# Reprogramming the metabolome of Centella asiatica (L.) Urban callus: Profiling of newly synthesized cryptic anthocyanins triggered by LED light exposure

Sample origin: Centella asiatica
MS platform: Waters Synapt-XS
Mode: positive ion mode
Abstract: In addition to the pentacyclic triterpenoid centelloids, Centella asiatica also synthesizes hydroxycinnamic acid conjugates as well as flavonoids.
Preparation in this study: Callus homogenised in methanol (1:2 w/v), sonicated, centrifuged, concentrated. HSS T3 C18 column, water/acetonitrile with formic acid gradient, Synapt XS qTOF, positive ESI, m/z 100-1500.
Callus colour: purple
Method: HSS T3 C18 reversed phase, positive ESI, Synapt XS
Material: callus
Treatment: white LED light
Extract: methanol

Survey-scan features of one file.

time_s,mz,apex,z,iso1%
554,387.137,9.5e2,1,25
555,273.188,7.9e2,-,-
556,436.254,1.2e3,-,-
556,441.207,1.1e3,1,24
556,531.191,8.5e2,1,24
557,369.126,8.2e2,-,-
559,403.189,8.1e2,-,-
563,549.203,1.2e3,-,-
563,369.125,8.4e2,1,20
563,325.133,1.4e3,-,-
564,343.144,2.4e3,-,-
568,425.272,2.8e3,1,23
570,429.207,1.1e3,1,32
574,349.153,1.9e3,1,26
576,487.289,1.1e3,1,21
576,513.178,2.5e3,1,34
576,465.306,8.1e2,-,-
576,531.191,1.9e3,1,37
578,441.208,8.3e2,-,-
578,436.252,8.9e2,-,-
579,325.132,1.4e3,1,18
587,183.093,9.8e2,-,-
588,436.254,8.2e2,1,25
588,587.224,8.0e2,1,38
588,441.208,1.3e3,1,17
589,551.314,1.8e3,1,31
589,573.297,1.4e3,1,32
592,339.113,1.5e3,1,21
592,617.199,1.4e3,-,-
592,634.228,1.3e3,1,32
593,357.125,3.2e3,1,20
593,177.068,1.6e3,-,-
593,195.080,1.5e3,-,-
594,551.313,1.4e3,-,-
594,573.297,1.0e3,-,-
595,374.200,3.0e3,1,24
597,373.176,5.4e3,-,-
597,368.220,3.8e3,1,19
597,231.068,1.5e3,-,-
597,333.180,8.3e2,-,-
599,357.125,9.6e2,1,19
602,431.223,2.5e3,1,19
602,409.239,2.3e3,1,22
604,357.126,7.9e2,1,17
604,339.112,1.3e3,1,19
607,465.174,1.6e3,1,23
607,460.218,9.8e2,-,-
607,842.373,9.1e2,-,-
607,431.207,8.4e3,-,-
607,290.111,2.5e3,1,16
607,231.069,1.8e3,1,14
607,474.235,8.0e2,1,22
608,479.142,6.9e3,1,18
608,377.153,6.2e3,1,20
608,395.165,3.8e3,1,21
608,538.183,1.8e3,1,22
608,451.136,1.8e3,-,-
608,231.120,1.5e3,1,15
608,847.330,1.2e3,1,41
608,359.140,1.1e3,1,18
608,497.154,7.8e3,1,19
608,273.133,1.3e3,-,-
608,357.110,1.0e3,1,28
608,189.106,9.1e2,-,-
608,443.117,8.0e2,1,25
608,430.205,5.6e4,-,-
608,461.129,2.2e3,1,22
608,249.080,1.3e3,1,15
608,435.161,3.9e4,1,17
608,432.210,1.6e3,-,-
610,429.206,6.0e3,-,-
610,424.250,3.2e3,1,22
610,369.125,2.5e3,1,28
610,387.138,9.5e3,1,19
610,321.100,1.0e3,-,-
611,547.223,8.8e2,1,33
615,387.138,3.7e3,1,23
616,351.114,8.1e2,1,27
617,369.127,4.7e3,1,21
617,531.191,1.9e3,-,-
617,577.238,3.8e3,1,27
620,527.197,8.8e2,1,33
621,541.268,1.0e3,1,31
621,545.209,9.3e2,1,43
622,577.237,1.2e3,1,41
622,351.113,1.2e3,1,26
627,725.260,1.2e3,-,-
629,325.252,3.2e3,1,24
631,195.081,1.1e3,1,11
632,177.069,1.3e3,-,-
632,648.243,9.8e2,-,-
632,631.215,1.1e3,1,39
635,388.217,2.1e3,1,26
639,293.158,1.4e3,1,15
647,579.196,5.3e3,1,29
647,543.171,1.5e3,1,33
647,561.183,1.3e3,1,38
652,443.224,1.7e3,1,20
662,264.252,9.0e2,1,25
662,219.192,8.4e2,1,19
675,483.221,1.3e3,-,-
679,432.275,3.5e3,1,18
679,311.246,1.5e3,1,24
685,226.199,1.2e3,-,-
685,244.211,1.2e3,1,20
687,420.257,2.6e3,-,-
687,425.212,3.0e3,1,25
689,247.186,1.1e3,-,-
695,247.187,1.2e3,1,21
699,471.293,1.1e3,1,34
700,413.209,8.2e2,1,20
701,353.258,9.5e2,1,24
701,413.212,8.3e2,1,19
702,535.319,1.4e3,1,26
702,557.299,1.3e3,1,22
706,246.171,1.0e3,-,-
708,535.317,1.4e3,1,33
708,557.301,1.3e3,1,31
714,247.184,1.1e3,1,22
738,228.214,1.0e3,1,17
741,247.186,1.5e3,-,-
745,242.304,1.0e4,1,17
747,158.167,9.0e3,1,9
747,199.197,1.0e3,-,-
747,279.115,2.0e3,1,18
748,343.322,2.8e3,1,20
753,316.309,2.5e3,1,22
759,316.310,4.9e4,1,16
759,225.213,1.0e3,1,21
761,443.264,8.2e2,1,32
763,367.273,8.2e2,1,25
772,280.285,5.5e3,-,-
772,299.300,2.1e3,-,-
772,298.297,1.2e4,-,-
772,281.287,1.2e3,-,-
775,318.325,2.3e4,1,20
788,300.313,9.8e2,-,-
792,335.245,8.8e2,1,25
794,342.327,1.5e3,-,-
794,256.320,1.4e3,1,18
794,210.112,7.8e2,-,-
795,304.323,8.4e3,1,23
799,302.329,4.9e3,1,20
799,303.330,9.5e2,-,-
801,398.272,1.3e3,1,24
801,393.315,8.3e2,-,-
802,376.289,1.4e3,1,26
803,337.299,7.8e2,-,-
809,371.356,1.4e3,1,21
811,344.342,9.2e2,-,-
818,295.249,1.2e3,-,-
818,335.245,3.2e3,1,17
827,402.388,1.7e3,-,-
827,335.245,8.6e2,1,29
832,332.355,3.5e3,1,24
842,398.318,2.4e3,1,24
842,376.335,1.2e3,-,-
842,455.296,1.2e3,1,30
843,420.364,1.2e3,-,-
843,701.425,9.3e2,-,-
843,442.347,1.9e3,1,26
845,541.304,4.8e3,1,26
845,536.349,2.2e3,1,27
845,464.395,1.0e3,-,-
845,486.374,8.9e2,1,26
845,486.378,8.7e2,1,26
846,293.232,2.1e3,1,22
846,311.245,9.1e2,1,28
848,326.402,3.6e3,1,23
854,200.215,1.5e3,1,19
854,241.246,8.5e2,1,25
856,520.381,2.1e3,1,35
859,359.268,8.4e2,1,24
859,354.312,8.6e2,-,-
861,333.229,2.3e3,1,19
864,457.311,1.1e3,1,28
866,520.380,1.8e3,1,29
866,543.321,1.7e3,1,33
869,398.255,1.4e3,-,-
875,333.229,1.6e3,1,19
876,279.254,1.3e3,1,22
879,204.155,1.6e3,1,11
883,235.188,8.4e2,1,16
888,496.378,4.7e3,1,28
892,295.250,9.1e3,1,19
892,277.237,3.1e3,1,20
892,317.231,3.6e3,1,22
892,522.395,1.2e3,1,33
902,426.350,1.2e3,1,24
902,248.188,8.2e2,-,-
902,470.382,9.7e2,1,34
902,399.282,1.6e3,-,-
902,421.265,2.3e3,1,19
905,345.272,1.1e3,1,26
905,367.256,1.6e3,1,25
906,611.907,9.8e2,2,69
906,633.910,8.2e2,-,-
906,589.887,1.1e3,2,76
907,589.896,1.0e3,2,83
907,567.876,1.4e3,2,59
907,545.860,1.4e3,2,53
908,523.847,1.4e3,1,20
908,501.831,8.8e2,2,54
910,301.163,3.9e3,1,15
910,342.194,2.5e3,1,23
911,279.180,5.0e4,1,15
911,205.102,3.9e3,1,11
911,149.035,1.9e3,1,11
916,165.127,8.8e2,-,-
919,247.186,5.3e3,-,-
923,248.188,9.0e2,-,-
925,226.176,3.6e3,1,14
930,324.315,4.6e3,1,20
932,527.345,8.7e2,1,30
932,375.279,1.3e3,1,21
933,419.311,1.1e3,1,32
934,463.339,8.0e2,-,-
940,354.312,9.2e2,-,-
940,270.299,1.4e3,-,-
940,359.268,1.2e3,-,-
943,341.292,8.7e2,-,-
944,473.382,1.0e3,-,-
945,429.352,1.8e3,1,27
945,385.322,1.3e3,1,26
946,424.396,9.8e2,1,29
946,512.454,1.5e3,-,-
946,468.426,1.3e3,1,32
946,363.338,7.9e2,-,-
949,996.662,7.9e2,-,-
949,300.313,3.4e3,1,18
949,952.654,1.1e3,1,62
949,275.279,1.0e3,1,20
950,996.685,8.9e2,-,-
950,908.627,1.4e3,1,50
950,953.669,8.4e2,1,30
951,908.627,1.4e3,1,50
951,319.309,1.1e3,-,-
951,864.591,1.3e3,1,59
951,909.622,8.0e2,1,38
951,363.338,9.2e2,-,-
952,820.566,9.9e2,1,58
953,267.289,8.6e2,-,-
954,251.065,1.6e3,1,13
954,292.096,1.4e3,-,-
956,279.181,8.6e2,-,-
956,575.548,1.2e3,-,-
956,166.111,1.1e3,1,15
958,279.115,3.5e3,1,17
958,354.312,8.3e2,1,25
959,170.110,9.1e2,-,-
960,370.360,8.2e2,1,23
960,326.331,9.5e3,1,21
961,171.163,8.9e2,-,-
963,377.248,1.7e3,1,23
964,256.281,2.1e3,1,17
964,297.314,1.6e3,1,23
964,526.473,9.5e2,1,30
965,482.442,9.2e2,1,39
1079,184.999,4.0e3,-,-
1079,226.030,3.6e3,-,-
1079,186.994,1.5e3,-,-
1079,228.026,1.4e3,-,-
1079,247.186,4.0e5,1,11
1079,226.968,5.4e3,-,-
1079,289.202,4.5e3,-,-
1079,225.154,3.7e3,1,9
1079,350.141,3.5e3,1,13
1079,430.948,1.3e3,-,-
1079,330.229,1.3e3,-,-
1079,294.960,1.1e3,-,-
1079,165.127,1.8e4,1,8
1079,288.214,4.9e3,-,-
1079,230.157,4.3e3,-,-
1079,206.156,3.2e3,-,-
1079,432.202,3.0e3,-,-
1079,265.197,2.6e3,1,18
1079,183.139,2.4e3,1,11
1079,364.274,1.4e3,-,-
1079,353.248,1.2e3,-,-
1079,271.187,9.6e2,-,-
1079,312.216,8.9e2,-,-
1079,124.095,8.8e2,-,-
1080,224.168,8.4e3,-,-
1080,370.274,6.2e3,1,23
1080,207.142,1.8e3,1,15
1080,166.112,1.2e3,-,-
1080,276.212,1.1e3,-,-
1080,167.025,2.9e3,1,9
1080,208.056,2.1e3,1,17
1080,151.047,1.4e3,-,-
1080,182.999,1.0e3,-,-
1080,228.026,9.5e2,-,-
1081,184.999,2.5e3,1,13
1081,182.002,8.3e2,-,-
1088,279.114,1.7e3,1,21
1104,200.004,8.8e2,-,-
